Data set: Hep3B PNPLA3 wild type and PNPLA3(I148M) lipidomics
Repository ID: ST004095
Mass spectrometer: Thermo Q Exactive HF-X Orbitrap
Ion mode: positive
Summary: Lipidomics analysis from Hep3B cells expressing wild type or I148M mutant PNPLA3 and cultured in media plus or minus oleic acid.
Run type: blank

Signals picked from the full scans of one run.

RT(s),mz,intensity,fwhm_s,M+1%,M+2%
790,647.558,2.8e5,10,46,-
795,550.629,2.1e6,10,41,10
796,721.507,2.6e5,18,-,-
798,677.469,2.5e5,15,-,-
801,703.654,3.3e5,15,-,-
805,763.218,7.3e5,11,40,19
806,214.329,2.0e5,24,-,-
806,758.222,1.5e7,11,74,59
806,785.232,2.6e6,10,71,54
811,703.654,3.0e5,10,-,-
822,708.510,2.6e5,5,-,-
824,731.665,3.1e5,13,-,-
825,696.650,2.4e5,11,67,-
833,1012.909,3.4e5,6,-,-
836,1220.346,4.2e5,5,116,-
841,708.510,2.8e5,9,-,-
844,1055.944,2.5e5,13,-,-
846,1033.888,2.3e5,11,-,-
847,1011.906,8.6e5,11,74,31
848,703.654,3.0e5,12,-,-
848,1056.954,2.2e5,12,59,-
851,641.598,1.2e6,12,48,14
852,658.625,9.3e5,11,45,14
852,663.579,3.7e5,12,56,-
855,621.629,4.5e5,11,58,-
856,866.201,8.3e5,7,83,102
861,211.093,2.4e5,160,-,-
873,747.666,4.8e5,94,-,-
874,703.654,3.0e5,6,-,-
877,565.566,1.4e7,16,41,9
877,587.548,6.3e6,16,40,8
877,609.604,1.7e6,16,32,-
877,603.522,6.6e5,16,42,-
877,610.626,5.3e5,16,45,-
877,624.641,3.2e5,16,-,-
877,638.622,2.7e5,17,-,-
877,214.340,3.0e5,17,-,-
877,571.574,3.0e5,15,44,-
879,832.240,3.0e7,7,83,71
879,859.251,7.7e6,7,82,65
879,310.310,2.7e5,16,-,-
882,227.070,1.2e6,494,-,-
888,1296.363,5.5e5,6,66,47
888,1294.364,3.6e5,6,112,-
911,708.510,2.7e5,74,-,-
911,731.665,2.4e5,18,-,-
918,940.220,3.8e5,6,84,-
919,942.218,4.3e5,6,70,43
920,505.509,2.6e5,212,-,-
934,1368.382,3.7e5,5,125,-
936,214.349,2.5e5,23,-,-
936,261.131,2.5e5,162,-,-
937,906.259,1.9e7,6,86,76
937,933.270,3.7e6,6,88,78
938,647.459,1.2e6,9,49,15
940,750.407,3.3e5,10,55,56
943,714.686,7.8e5,7,-,-
943,798.781,2.3e5,7,55,-
943,768.733,2.3e5,4,-,-
944,686.656,5.8e6,8,55,12
944,729.688,1.1e6,6,-,-
944,730.688,8.7e5,9,-,-
944,386.341,6.2e5,8,25,-
944,728.705,4.3e5,7,-,-
944,742.719,3.6e5,7,56,-
944,669.629,7.8e6,8,48,13
944,713.666,3.3e6,8,35,-
944,691.610,1.8e6,8,47,13
944,727.678,3.7e5,9,-,-
945,649.660,2.8e6,7,53,11
945,742.682,7.9e5,8,69,-
945,715.689,5.7e5,7,24,-
945,214.352,2.2e5,19,-,-
946,425.214,3.1e5,358,-,-
947,693.696,2.7e5,9,-,-
950,939.849,1.6e6,6,72,29
951,956.875,3.2e5,6,62,-
951,961.831,2.9e5,6,66,-
952,919.880,4.5e5,6,48,-
953,708.511,2.5e5,13,-,-
961,708.510,2.4e5,62,-,-
962,533.541,2.4e5,137,41,-
963,356.909,2.2e5,317,-,-
963,731.664,2.4e5,22,-,-
969,593.598,7.8e6,8,44,9
969,615.580,2.9e6,8,39,10
969,637.636,8.8e5,8,-,-
969,638.657,2.7e5,9,49,-
969,310.310,2.2e5,11,-,-
970,1442.401,3.3e5,4,122,-
970,638.631,2.7e5,12,-,-
970,631.553,2.5e5,8,49,-
978,220.934,2.4e5,326,-,-
980,624.629,2.2e5,6,-,-
983,981.278,7.3e6,5,92,53
983,980.278,7.2e6,5,-,-
983,1007.289,1.5e6,5,85,85
983,246.101,1.1e6,486,13,-
983,725.609,6.4e5,400,20,-
983,745.697,2.4e5,40,-,-
